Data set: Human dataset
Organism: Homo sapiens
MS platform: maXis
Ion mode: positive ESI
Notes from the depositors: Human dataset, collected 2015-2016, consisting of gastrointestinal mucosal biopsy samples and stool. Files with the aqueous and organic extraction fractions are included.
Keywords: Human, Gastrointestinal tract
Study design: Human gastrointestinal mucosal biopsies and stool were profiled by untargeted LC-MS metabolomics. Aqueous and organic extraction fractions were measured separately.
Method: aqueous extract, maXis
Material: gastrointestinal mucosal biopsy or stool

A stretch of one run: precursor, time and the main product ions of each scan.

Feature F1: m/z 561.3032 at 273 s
110.070 = 115, 120.079 = 59, 129.101 = 191, 130.064 = 52, 136.074 = 56, 146.060 = 194, 147.063 = 61, 153.100 = 64, 155.080 = 54, 156.074 = 51, 159.090 = 177, 166.061 = 193, 173.092 = 48, 173.126 = 52, 187.107 = 47, 188.069 = 999, 189.074 = 88, 199.106 = 50, 201.119 = 88, 205.096 = 236, 209.137 = 90, 213.085 = 57, 220.104 = 154, 223.153 = 56, 227.099 = 122, 229.115 = 50, 237.133 = 391, 240.131 = 69, 251.148 = 74, 258.142 = 48, 269.160 = 54, 318.181 = 55, 328.148 = 54, 350.215 = 185, 433.251 = 45, 451.264 = 95

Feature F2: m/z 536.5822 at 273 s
104.051 = 289, 120.081 = 234, 129.101 = 821, 130.085 = 205, 147.111 = 237, 157.133 = 215, 183.150 = 206, 185.056 = 474, 185.126 = 851, 185.164 = 253, 187.109 = 217, 189.068 = 225, 201.122 = 517, 202.083 = 231, 203.064 = 443, 212.101 = 191, 213.086 = 177, 226.155 = 336, 229.118 = 200, 230.075 = 263, 231.060 = 448, 250.120 = 543, 256.164 = 432, 302.105 = 176, 316.150 = 367, 344.142 = 999, 357.245 = 218, 371.190 = 196, 373.134 = 223, 396.107 = 255, 415.180 = 741, 416.177 = 184, 438.182 = 328, 458.225 = 258, 486.217 = 591, 487.218 = 194

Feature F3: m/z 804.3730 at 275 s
129.101 = 203, 143.080 = 219, 157.132 = 114, 185.053 = 116, 185.126 = 323, 201.121 = 164, 203.066 = 394, 211.144 = 176, 231.061 = 446, 250.120 = 258, 256.163 = 381, 257.073 = 171, 258.107 = 136, 300.154 = 114, 316.149 = 232, 328.148 = 114, 344.144 = 954, 345.143 = 295, 371.188 = 115, 373.134 = 267, 381.164 = 143, 397.171 = 145, 415.182 = 999, 416.183 = 187, 438.179 = 174, 441.192 = 219, 458.223 = 187, 486.217 = 764, 487.221 = 131, 525.212 = 219, 545.165 = 121, 571.305 = 157, 582.234 = 235, 599.302 = 373, 600.306 = 127, 696.279 = 174

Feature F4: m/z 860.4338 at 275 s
110.070 = 242, 129.100 = 287, 171.112 = 344, 199.069 = 290, 200.139 = 233, 201.123 = 349, 202.080 = 194, 217.078 = 341, 228.133 = 280, 247.131 = 283, 285.120 = 219, 295.101 = 283, 313.112 = 995, 314.117 = 216, 331.122 = 999, 343.156 = 223, 370.250 = 213, 381.172 = 260, 398.206 = 201, 399.202 = 201, 416.212 = 246, 426.194 = 314, 444.208 = 334, 466.193 = 448, 483.216 = 420, 484.211 = 299, 485.204 = 197, 501.226 = 464, 530.311 = 302, 569.292 = 198, 597.286 = 284, 614.314 = 429, 711.324 = 226, 729.340 = 260, 730.339 = 239, 860.432 = 706

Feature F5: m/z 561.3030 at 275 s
110.071 = 320, 120.080 = 190, 127.085 = 129, 129.101 = 460, 136.078 = 166, 143.114 = 170, 146.057 = 160, 152.057 = 117, 155.119 = 159, 159.090 = 277, 166.058 = 194, 171.111 = 125, 173.093 = 114, 183.111 = 103, 187.108 = 105, 188.069 = 999, 189.075 = 128, 198.084 = 102, 200.133 = 111, 201.121 = 282, 205.094 = 472, 209.138 = 208, 213.086 = 173, 220.107 = 128, 226.156 = 104, 227.102 = 152, 233.168 = 110, 235.110 = 148, 237.133 = 370, 242.192 = 143, 246.174 = 135, 251.145 = 109, 283.174 = 110, 350.214 = 211, 352.197 = 150, 553.269 = 108

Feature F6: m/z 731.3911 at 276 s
102.057 = 312, 110.071 = 264, 129.101 = 572, 136.075 = 450, 155.079 = 463, 157.095 = 318, 167.088 = 348, 169.096 = 572, 173.128 = 404, 174.088 = 329, 183.147 = 371, 185.091 = 285, 187.105 = 312, 188.068 = 253, 200.139 = 291, 201.083 = 260, 201.120 = 285, 202.081 = 999, 225.099 = 253, 226.155 = 339, 229.117 = 256, 240.132 = 442, 242.187 = 383, 243.134 = 295, 270.141 = 423, 315.163 = 737, 327.163 = 310, 332.135 = 381, 372.184 = 647, 399.217 = 436, 412.214 = 333, 457.272 = 362, 530.317 = 375, 583.282 = 258, 685.352 = 276, 731.396 = 341

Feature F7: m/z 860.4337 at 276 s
110.070 = 392, 120.085 = 271, 129.102 = 392, 136.074 = 483, 183.145 = 247, 187.100 = 276, 201.083 = 267, 201.121 = 407, 204.087 = 294, 217.080 = 251, 226.118 = 351, 226.155 = 298, 228.135 = 316, 230.118 = 291, 245.072 = 247, 285.156 = 283, 286.137 = 365, 298.140 = 325, 313.114 = 935, 331.122 = 999, 332.129 = 405, 333.144 = 320, 381.176 = 345, 398.198 = 280, 417.228 = 340, 438.196 = 374, 444.202 = 519, 483.221 = 452, 484.197 = 349, 501.233 = 667, 530.320 = 356, 579.274 = 267, 596.294 = 262, 597.273 = 396, 644.364 = 280, 860.436 = 536

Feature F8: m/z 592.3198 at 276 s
101.074 = 133, 110.069 = 254, 120.080 = 220, 127.088 = 140, 129.100 = 999, 133.059 = 129, 136.074 = 188, 139.087 = 201, 145.094 = 171, 147.110 = 188, 155.081 = 306, 171.075 = 178, 181.092 = 142, 185.090 = 193, 187.107 = 252, 187.142 = 167, 189.088 = 240, 201.123 = 385, 203.100 = 141, 212.139 = 211, 213.085 = 370, 217.082 = 404, 227.065 = 136, 235.111 = 198, 240.133 = 238, 243.135 = 155, 245.076 = 145, 269.159 = 224, 278.152 = 129, 294.179 = 148, 330.124 = 161, 347.122 = 131, 484.301 = 158, 494.267 = 160, 542.261 = 132, 575.305 = 135

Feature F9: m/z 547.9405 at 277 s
101.069 = 152, 110.071 = 232, 120.080 = 400, 129.102 = 999, 136.073 = 432, 141.066 = 265, 142.121 = 222, 143.078 = 186, 143.117 = 199, 155.082 = 201, 173.128 = 157, 181.058 = 163, 183.147 = 163, 185.159 = 152, 187.105 = 235, 187.143 = 629, 197.124 = 167, 199.067 = 147, 199.107 = 179, 201.122 = 488, 212.096 = 182, 213.087 = 381, 214.118 = 166, 215.139 = 196, 226.152 = 318, 227.068 = 152, 227.103 = 164, 244.161 = 148, 245.076 = 220, 302.097 = 147, 314.190 = 146, 339.252 = 183, 427.182 = 150, 441.185 = 157, 444.258 = 163, 469.189 = 168

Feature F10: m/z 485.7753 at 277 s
110.070 = 275, 120.080 = 476, 129.101 = 999, 130.065 = 214, 132.076 = 346, 136.071 = 597, 141.131 = 209, 143.114 = 368, 158.091 = 349, 159.087 = 243, 166.088 = 304, 169.133 = 253, 171.113 = 331, 175.070 = 214, 187.105 = 287, 189.088 = 324, 191.097 = 228, 195.110 = 228, 197.130 = 263, 199.182 = 378, 201.123 = 285, 211.145 = 250, 215.138 = 282, 216.133 = 253, 217.078 = 479, 223.154 = 226, 231.152 = 280, 236.145 = 231, 241.149 = 221, 243.135 = 250, 269.120 = 228, 284.159 = 258, 301.189 = 206, 364.186 = 241, 400.210 = 258, 465.255 = 260

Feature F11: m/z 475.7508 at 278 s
102.051 = 294, 104.052 = 290, 110.069 = 511, 120.080 = 435, 129.062 = 167, 129.102 = 999, 131.080 = 270, 136.077 = 187, 152.059 = 199, 156.106 = 198, 159.090 = 169, 168.069 = 149, 173.127 = 381, 175.084 = 198, 175.117 = 203, 178.100 = 147, 187.105 = 279, 195.110 = 238, 201.122 = 759, 213.085 = 174, 215.148 = 152, 217.133 = 180, 229.128 = 161, 231.096 = 210, 239.067 = 156, 240.130 = 187, 243.147 = 185, 244.138 = 247, 244.162 = 180, 254.146 = 192, 286.690 = 149, 322.149 = 156, 354.075 = 156, 372.183 = 185, 373.222 = 163, 427.185 = 152

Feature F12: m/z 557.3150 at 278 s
102.055 = 358, 104.051 = 207, 110.071 = 474, 120.080 = 403, 127.083 = 327, 129.100 = 935, 136.073 = 467, 142.086 = 252, 152.057 = 256, 155.078 = 374, 155.119 = 203, 156.102 = 209, 169.094 = 271, 173.126 = 292, 175.121 = 207, 183.112 = 393, 183.145 = 290, 187.072 = 298, 187.107 = 370, 201.122 = 999, 202.127 = 215, 213.086 = 525, 215.135 = 308, 216.097 = 275, 223.155 = 236, 227.101 = 289, 229.119 = 194, 268.121 = 269, 276.160 = 197, 284.119 = 331, 297.065 = 225, 325.147 = 296, 330.127 = 225, 411.266 = 223, 427.176 = 217, 458.303 = 306

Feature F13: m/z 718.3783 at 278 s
110.071 = 163, 120.080 = 175, 127.087 = 153, 129.101 = 999, 130.067 = 171, 136.076 = 248, 147.073 = 205, 155.082 = 317, 159.087 = 266, 173.128 = 159, 175.119 = 295, 183.145 = 195, 185.090 = 202, 187.105 = 203, 194.087 = 170, 200.135 = 230, 201.120 = 274, 209.104 = 181, 217.077 = 225, 226.080 = 178, 226.116 = 211, 226.154 = 180, 227.100 = 154, 228.132 = 270, 242.186 = 156, 245.082 = 181, 259.102 = 196, 317.137 = 173, 341.214 = 180, 393.209 = 159, 399.183 = 175, 485.230 = 260, 546.324 = 199, 614.327 = 153, 651.336 = 166, 675.362 = 164

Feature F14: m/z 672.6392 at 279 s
110.069 = 361, 113.072 = 246, 120.080 = 651, 127.085 = 383, 129.064 = 197, 129.101 = 999, 136.075 = 240, 156.111 = 199, 159.088 = 319, 169.133 = 211, 171.110 = 203, 173.093 = 305, 183.148 = 240, 185.090 = 219, 185.128 = 270, 185.164 = 265, 187.071 = 197, 187.108 = 466, 197.126 = 241, 200.141 = 316, 201.122 = 813, 202.122 = 297, 202.126 = 277, 203.064 = 197, 213.085 = 420, 215.098 = 275, 226.152 = 238, 227.063 = 241, 227.102 = 250, 229.118 = 305, 243.128 = 203, 257.157 = 199, 282.110 = 214, 302.151 = 236, 371.184 = 251, 396.216 = 211

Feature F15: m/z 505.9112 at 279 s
87.949 = 156, 102.052 = 226, 110.070 = 406, 111.093 = 266, 120.081 = 654, 127.087 = 259, 128.109 = 156, 129.102 = 999, 130.084 = 176, 130.101 = 185, 152.056 = 237, 155.080 = 217, 159.089 = 435, 169.134 = 373, 171.112 = 211, 173.126 = 217, 185.050 = 208, 187.105 = 244, 197.124 = 175, 201.123 = 386, 202.080 = 163, 204.144 = 171, 213.123 = 200, 215.142 = 198, 217.081 = 277, 226.153 = 250, 227.169 = 200, 229.111 = 261, 230.147 = 228, 243.143 = 165, 254.118 = 180, 266.146 = 220, 281.040 = 163, 310.171 = 182, 413.205 = 185, 427.178 = 185

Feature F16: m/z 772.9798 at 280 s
110.067 = 381, 120.077 = 601, 129.096 = 383, 136.068 = 219, 143.075 = 224, 157.128 = 285, 159.072 = 255, 169.093 = 234, 171.141 = 365, 183.141 = 242, 185.049 = 424, 185.120 = 690, 185.161 = 451, 187.101 = 458, 199.140 = 234, 201.115 = 658, 203.059 = 370, 213.152 = 337, 214.109 = 230, 215.092 = 302, 226.149 = 243, 229.110 = 218, 230.070 = 311, 231.052 = 641, 256.156 = 344, 316.141 = 280, 327.228 = 221, 330.116 = 236, 344.133 = 999, 373.126 = 267, 415.167 = 484, 416.166 = 219, 482.174 = 218, 486.197 = 314, 487.206 = 314, 550.284 = 299

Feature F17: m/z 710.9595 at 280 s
110.066 = 664, 120.075 = 500, 126.046 = 214, 129.096 = 999, 136.072 = 360, 141.097 = 237, 143.076 = 397, 157.127 = 412, 159.073 = 240, 171.142 = 241, 185.050 = 218, 185.123 = 401, 185.159 = 330, 187.096 = 302, 200.099 = 221, 201.118 = 292, 203.057 = 466, 211.136 = 418, 213.079 = 264, 226.146 = 242, 227.097 = 245, 229.109 = 257, 231.052 = 765, 231.095 = 218, 240.128 = 371, 256.157 = 582, 260.113 = 235, 276.121 = 213, 298.133 = 213, 302.086 = 251, 316.136 = 453, 344.136 = 983, 345.135 = 266, 415.167 = 551, 486.200 = 343, 550.272 = 289

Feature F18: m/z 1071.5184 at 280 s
120.076 = 51, 138.051 = 71, 173.122 = 31, 201.118 = 37, 204.080 = 37, 248.150 = 79, 251.112 = 56, 260.074 = 30, 279.108 = 97, 280.109 = 30, 282.136 = 38, 314.151 = 30, 330.172 = 57, 332.126 = 71, 348.174 = 27, 349.136 = 30, 359.179 = 50, 366.126 = 30, 392.185 = 63, 428.235 = 41, 429.229 = 27, 446.246 = 556, 446.320 = 31, 447.248 = 82, 461.207 = 33, 462.209 = 37, 557.263 = 27, 575.304 = 27, 581.281 = 30, 593.309 = 145, 594.320 = 41, 608.272 = 41, 626.278 = 28, 680.340 = 44, 907.424 = 31, 1071.520 = 999

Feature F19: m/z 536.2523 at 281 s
104.047 = 230, 105.063 = 53, 120.073 = 637, 121.076 = 59, 129.094 = 185, 130.057 = 80, 130.077 = 63, 132.073 = 136, 147.104 = 121, 158.087 = 64, 171.103 = 117, 181.086 = 141, 199.095 = 131, 201.111 = 76, 203.104 = 60, 206.087 = 569, 207.097 = 104, 217.119 = 54, 230.137 = 123, 233.151 = 137, 248.147 = 299, 251.107 = 999, 252.109 = 154, 253.104 = 61, 261.145 = 91, 279.099 = 182, 280.101 = 53, 282.129 = 145, 330.163 = 77, 331.175 = 53, 348.171 = 56, 349.187 = 152, 359.171 = 96, 428.225 = 118, 446.235 = 492, 447.237 = 94

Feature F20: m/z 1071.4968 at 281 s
120.059 = 150, 120.073 = 119, 129.093 = 95, 136.070 = 84, 168.057 = 82, 198.107 = 98, 213.077 = 75, 248.146 = 136, 251.103 = 201, 279.102 = 139, 280.096 = 93, 281.095 = 85, 282.133 = 89, 302.151 = 82, 327.153 = 108, 330.159 = 85, 333.137 = 88, 359.174 = 86, 362.079 = 75, 376.151 = 96, 392.180 = 94, 428.226 = 167, 446.233 = 999, 447.243 = 120, 461.193 = 186, 462.200 = 132, 483.261 = 82, 496.191 = 79, 593.299 = 203, 594.299 = 99, 598.277 = 125, 608.254 = 122, 680.319 = 142, 793.409 = 115, 794.420 = 78, 1071.500 = 886

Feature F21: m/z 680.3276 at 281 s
110.064 = 245, 120.073 = 395, 127.080 = 167, 129.094 = 999, 131.072 = 304, 133.054 = 158, 136.066 = 287, 159.069 = 752, 173.081 = 200, 173.113 = 159, 185.080 = 299, 186.113 = 372, 187.097 = 317, 200.129 = 164, 201.110 = 442, 213.075 = 197, 213.109 = 237, 214.107 = 340, 226.142 = 201, 228.121 = 172, 254.135 = 197, 258.131 = 200, 259.134 = 174, 272.150 = 302, 313.130 = 242, 341.161 = 183, 342.171 = 177, 372.179 = 160, 382.184 = 174, 400.215 = 160, 412.193 = 260, 444.222 = 195, 471.244 = 266, 529.244 = 184, 585.277 = 169, 631.304 = 168

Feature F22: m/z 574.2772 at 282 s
110.064 = 326, 129.094 = 455, 130.057 = 201, 132.072 = 235, 134.035 = 119, 141.092 = 88, 142.057 = 106, 159.082 = 999, 160.084 = 98, 164.109 = 89, 166.051 = 402, 169.090 = 80, 170.051 = 206, 186.111 = 297, 187.096 = 84, 197.082 = 79, 199.094 = 92, 209.127 = 239, 214.106 = 195, 220.095 = 374, 223.142 = 127, 227.087 = 168, 237.120 = 782, 238.122 = 172, 240.120 = 112, 251.135 = 163, 267.166 = 95, 350.198 = 350, 351.201 = 78, 352.177 = 115, 355.157 = 112, 356.123 = 85, 372.182 = 130, 401.183 = 75, 451.239 = 297, 498.276 = 104

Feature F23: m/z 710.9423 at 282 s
120.073 = 484, 129.096 = 999, 136.068 = 386, 138.118 = 232, 141.096 = 232, 147.072 = 242, 155.109 = 320, 157.125 = 262, 167.070 = 274, 169.086 = 238, 183.101 = 249, 185.081 = 362, 185.156 = 217, 187.057 = 216, 187.096 = 229, 197.121 = 289, 199.098 = 277, 201.111 = 671, 212.090 = 240, 213.076 = 628, 226.139 = 322, 227.089 = 214, 229.103 = 339, 230.097 = 251, 231.048 = 532, 235.098 = 266, 242.139 = 214, 266.135 = 234, 270.097 = 230, 297.142 = 319, 344.124 = 302, 378.144 = 394, 410.742 = 238, 414.209 = 236, 415.158 = 356, 486.195 = 253

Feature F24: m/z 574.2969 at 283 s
110.068 = 406, 129.098 = 577, 130.062 = 128, 130.102 = 93, 132.076 = 133, 134.041 = 187, 141.099 = 134, 155.113 = 92, 159.087 = 999, 160.090 = 101, 164.114 = 103, 166.055 = 420, 167.058 = 99, 170.056 = 169, 186.117 = 296, 187.102 = 151, 199.101 = 146, 209.134 = 241, 213.082 = 114, 214.112 = 178, 220.102 = 312, 223.149 = 97, 227.094 = 150, 233.107 = 96, 237.128 = 930, 238.131 = 129, 251.142 = 188, 267.175 = 133, 268.158 = 92, 285.185 = 117, 350.208 = 401, 352.188 = 118, 355.168 = 131, 356.136 = 148, 451.254 = 184, 471.258 = 155

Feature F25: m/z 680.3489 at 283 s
104.051 = 275, 110.068 = 343, 120.078 = 369, 127.085 = 289, 129.098 = 999, 130.059 = 271, 131.077 = 265, 141.059 = 297, 145.093 = 307, 152.049 = 357, 155.077 = 341, 159.072 = 355, 159.087 = 293, 167.076 = 337, 171.072 = 429, 183.105 = 279, 185.088 = 467, 186.117 = 319, 187.102 = 648, 201.118 = 510, 213.081 = 477, 215.095 = 465, 226.148 = 447, 227.095 = 291, 229.113 = 539, 240.125 = 331, 254.142 = 333, 340.146 = 323, 341.175 = 483, 359.181 = 319, 394.192 = 317, 410.678 = 269, 412.211 = 351, 430.216 = 419, 497.257 = 273, 660.388 = 279

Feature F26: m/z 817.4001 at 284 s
110.069 = 315, 120.078 = 308, 129.099 = 237, 136.069 = 293, 143.080 = 154, 155.078 = 240, 167.109 = 149, 172.109 = 161, 175.063 = 147, 183.145 = 213, 186.116 = 201, 200.132 = 157, 201.117 = 999, 213.083 = 200, 229.112 = 793, 237.115 = 148, 244.122 = 166, 256.116 = 186, 256.161 = 172, 300.145 = 552, 318.161 = 186, 341.137 = 152, 343.199 = 236, 344.199 = 182, 371.183 = 310, 372.186 = 163, 413.184 = 155, 428.185 = 149, 445.177 = 269, 458.214 = 205, 499.802 = 150, 544.305 = 251, 545.302 = 247, 583.325 = 175, 716.679 = 153, 814.417 = 275

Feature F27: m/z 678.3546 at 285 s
110.070 = 188, 120.080 = 417, 129.101 = 999, 136.077 = 235, 152.055 = 257, 155.115 = 186, 157.097 = 189, 159.087 = 234, 183.113 = 240, 183.150 = 347, 187.105 = 525, 189.084 = 189, 191.117 = 286, 199.103 = 335, 201.122 = 576, 213.086 = 398, 214.118 = 325, 215.102 = 306, 219.108 = 529, 226.157 = 267, 227.102 = 342, 236.111 = 196, 237.132 = 221, 244.128 = 234, 251.146 = 188, 260.162 = 183, 266.157 = 193, 278.154 = 200, 298.175 = 200, 313.168 = 204, 325.188 = 185, 326.127 = 188, 342.181 = 181, 387.150 = 191, 427.215 = 185, 617.290 = 216

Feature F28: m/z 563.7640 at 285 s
101.069 = 112, 110.071 = 187, 120.080 = 240, 129.100 = 103, 135.065 = 53, 136.074 = 387, 159.088 = 60, 166.059 = 170, 173.127 = 50, 174.090 = 113, 185.091 = 48, 192.099 = 259, 193.094 = 75, 201.122 = 117, 207.120 = 131, 212.115 = 61, 213.084 = 98, 217.131 = 49, 219.110 = 56, 226.154 = 78, 229.122 = 61, 235.117 = 364, 236.119 = 52, 237.122 = 999, 238.125 = 138, 257.139 = 77, 265.117 = 186, 283.141 = 57, 285.135 = 108, 364.175 = 68, 382.151 = 79, 382.184 = 118, 383.160 = 58, 400.161 = 137, 428.154 = 55, 497.212 = 134

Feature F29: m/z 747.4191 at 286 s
120.081 = 141, 129.105 = 157, 159.079 = 186, 173.094 = 302, 183.116 = 162, 188.073 = 220, 201.125 = 193, 205.100 = 316, 254.153 = 380, 258.149 = 374, 272.166 = 186, 284.169 = 129, 286.181 = 193, 295.143 = 237, 313.156 = 474, 318.188 = 313, 325.193 = 131, 331.166 = 287, 341.188 = 508, 342.190 = 195, 355.203 = 137, 359.199 = 263, 384.230 = 236, 394.219 = 235, 412.227 = 999, 413.230 = 279, 426.244 = 213, 430.238 = 677, 431.240 = 242, 444.252 = 236, 490.276 = 138, 515.327 = 172, 525.313 = 294, 543.328 = 651, 544.326 = 220, 747.415 = 139

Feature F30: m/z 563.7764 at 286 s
101.071 = 75, 110.073 = 324, 119.051 = 83, 120.081 = 328, 129.104 = 250, 136.078 = 509, 137.080 = 69, 155.084 = 87, 162.105 = 85, 166.062 = 145, 174.093 = 73, 176.108 = 101, 187.111 = 131, 192.106 = 201, 201.125 = 139, 207.127 = 155, 217.109 = 72, 234.120 = 68, 235.122 = 442, 237.128 = 999, 238.130 = 198, 251.152 = 66, 257.145 = 257, 265.121 = 169, 268.145 = 91, 283.147 = 74, 285.141 = 169, 286.142 = 67, 311.145 = 67, 382.159 = 89, 382.195 = 121, 383.198 = 86, 400.172 = 252, 409.195 = 70, 497.222 = 143, 498.222 = 70

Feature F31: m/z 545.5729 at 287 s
110.075 = 375, 129.106 = 636, 130.069 = 114, 132.085 = 219, 141.106 = 127, 159.096 = 994, 160.099 = 110, 164.123 = 117, 166.065 = 533, 170.065 = 309, 171.117 = 86, 186.129 = 396, 187.092 = 91, 199.113 = 134, 209.146 = 273, 220.115 = 323, 223.162 = 160, 227.109 = 199, 232.134 = 117, 237.142 = 999, 238.145 = 142, 240.142 = 108, 244.114 = 90, 251.158 = 171, 267.189 = 154, 285.200 = 119, 290.172 = 89, 350.229 = 274, 352.209 = 106, 355.187 = 108, 356.158 = 125, 372.216 = 99, 380.206 = 87, 451.280 = 193, 471.287 = 138, 516.332 = 183

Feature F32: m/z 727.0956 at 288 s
110.075 = 326, 120.084 = 81, 129.106 = 519, 159.097 = 285, 166.066 = 309, 173.097 = 105, 186.130 = 275, 198.082 = 103, 199.114 = 103, 201.129 = 78, 209.146 = 194, 215.108 = 151, 220.114 = 327, 221.119 = 92, 223.161 = 150, 227.110 = 80, 232.137 = 97, 237.142 = 999, 238.145 = 152, 240.142 = 130, 251.156 = 139, 258.152 = 122, 350.229 = 442, 351.236 = 80, 352.210 = 96, 356.159 = 138, 372.214 = 102, 433.270 = 81, 451.280 = 257, 485.307 = 76, 516.326 = 222, 546.802 = 92, 657.388 = 78, 682.387 = 94, 689.390 = 76, 702.413 = 127

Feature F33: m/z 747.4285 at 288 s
110.075 = 278, 120.086 = 489, 129.105 = 999, 136.079 = 208, 141.110 = 259, 159.089 = 354, 173.096 = 250, 183.117 = 238, 187.112 = 284, 201.127 = 345, 205.103 = 342, 213.092 = 288, 213.133 = 215, 217.089 = 217, 229.124 = 286, 240.141 = 246, 254.159 = 325, 258.153 = 376, 272.170 = 340, 284.172 = 225, 286.185 = 224, 313.160 = 351, 314.174 = 196, 318.190 = 250, 325.195 = 284, 341.191 = 494, 394.220 = 270, 399.239 = 304, 412.233 = 625, 413.233 = 215, 418.208 = 210, 430.244 = 426, 431.249 = 210, 467.321 = 223, 473.287 = 335, 543.330 = 470

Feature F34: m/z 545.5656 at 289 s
110.073 = 341, 129.105 = 650, 130.068 = 142, 132.083 = 189, 141.103 = 82, 145.101 = 82, 159.094 = 999, 166.063 = 497, 170.062 = 289, 171.116 = 82, 186.127 = 300, 199.111 = 167, 209.144 = 208, 215.108 = 96, 220.111 = 357, 223.160 = 110, 227.106 = 161, 232.133 = 87, 237.139 = 897, 238.141 = 141, 240.139 = 160, 244.112 = 87, 251.154 = 162, 267.185 = 93, 272.179 = 82, 285.198 = 121, 343.197 = 89, 350.225 = 347, 351.226 = 79, 352.204 = 78, 355.184 = 127, 356.153 = 124, 372.210 = 82, 451.275 = 196, 471.280 = 166, 516.323 = 167

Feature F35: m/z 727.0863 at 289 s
110.074 = 397, 120.085 = 133, 129.104 = 867, 130.108 = 138, 136.076 = 312, 155.119 = 146, 159.094 = 407, 164.121 = 158, 166.063 = 483, 169.100 = 132, 171.115 = 164, 173.094 = 146, 186.127 = 362, 201.128 = 190, 209.143 = 281, 217.136 = 152, 220.111 = 397, 221.115 = 145, 227.106 = 196, 232.134 = 215, 237.138 = 999, 238.143 = 231, 240.137 = 157, 244.167 = 137, 245.076 = 132, 251.154 = 217, 300.172 = 182, 350.225 = 433, 356.155 = 156, 380.200 = 245, 451.274 = 306, 484.246 = 178, 516.320 = 205, 528.289 = 137, 584.373 = 136, 702.407 = 139

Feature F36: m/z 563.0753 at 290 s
101.073 = 110, 110.073 = 166, 120.082 = 534, 129.104 = 999, 130.109 = 127, 136.078 = 200, 141.105 = 122, 143.115 = 104, 152.148 = 136, 159.094 = 193, 167.085 = 122, 183.149 = 219, 184.112 = 127, 185.095 = 107, 197.170 = 125, 201.090 = 217, 201.126 = 246, 209.094 = 239, 213.091 = 270, 215.144 = 142, 225.136 = 110, 226.124 = 212, 226.160 = 158, 233.174 = 135, 237.127 = 180, 239.153 = 251, 240.137 = 457, 243.149 = 134, 254.156 = 133, 284.134 = 139, 293.117 = 104, 337.166 = 105, 354.710 = 132, 372.194 = 144, 496.248 = 160, 550.333 = 139

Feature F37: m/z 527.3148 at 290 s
101.072 = 251, 102.069 = 381, 104.052 = 240, 110.073 = 999, 120.082 = 607, 124.083 = 247, 129.104 = 789, 130.079 = 230, 133.087 = 494, 136.077 = 457, 144.079 = 336, 146.094 = 232, 152.057 = 321, 153.106 = 310, 156.092 = 321, 159.097 = 290, 173.129 = 316, 175.097 = 221, 177.114 = 694, 183.156 = 204, 185.097 = 238, 187.112 = 449, 197.127 = 225, 213.093 = 379, 221.143 = 336, 226.157 = 472, 229.124 = 219, 243.136 = 234, 271.086 = 208, 279.149 = 215, 285.138 = 245, 286.141 = 275, 287.157 = 210, 345.155 = 264, 358.160 = 219, 457.284 = 225

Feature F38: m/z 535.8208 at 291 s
102.069 = 524, 110.072 = 870, 114.096 = 267, 120.081 = 716, 129.102 = 917, 133.085 = 999, 136.072 = 382, 141.100 = 264, 152.058 = 313, 155.080 = 445, 157.137 = 386, 183.112 = 340, 185.102 = 376, 185.168 = 402, 186.087 = 274, 187.105 = 501, 190.102 = 254, 196.060 = 260, 201.128 = 570, 212.101 = 336, 213.089 = 429, 214.149 = 280, 215.130 = 326, 217.081 = 287, 226.157 = 297, 229.117 = 406, 235.101 = 317, 236.108 = 350, 241.076 = 317, 251.108 = 307, 251.153 = 270, 326.149 = 330, 340.204 = 382, 381.167 = 257, 411.255 = 257, 412.268 = 290

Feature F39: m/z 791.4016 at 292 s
110.068 = 288, 120.077 = 344, 129.099 = 554, 130.059 = 189, 130.101 = 148, 159.086 = 304, 164.112 = 163, 166.055 = 406, 173.087 = 157, 180.109 = 148, 186.117 = 411, 199.104 = 280, 201.117 = 245, 209.133 = 287, 213.082 = 155, 215.101 = 142, 215.133 = 195, 220.101 = 390, 226.147 = 152, 227.095 = 166, 237.126 = 999, 251.142 = 199, 258.134 = 231, 344.132 = 240, 350.209 = 523, 353.170 = 171, 372.188 = 167, 387.180 = 149, 412.208 = 192, 451.253 = 401, 471.257 = 167, 596.303 = 144, 603.306 = 166, 641.296 = 167, 659.328 = 673, 758.398 = 161

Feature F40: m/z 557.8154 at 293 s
102.062 = 246, 110.069 = 189, 120.078 = 142, 124.076 = 197, 129.098 = 408, 130.062 = 107, 133.081 = 999, 134.089 = 120, 141.096 = 107, 144.072 = 661, 152.050 = 124, 155.090 = 120, 159.085 = 256, 166.084 = 304, 173.124 = 192, 175.096 = 122, 177.108 = 426, 183.105 = 109, 187.085 = 145, 199.098 = 155, 199.174 = 113, 201.115 = 263, 213.082 = 138, 221.129 = 236, 227.172 = 260, 229.110 = 208, 230.145 = 107, 233.140 = 110, 252.124 = 113, 252.165 = 110, 260.094 = 109, 331.181 = 111, 412.226 = 106
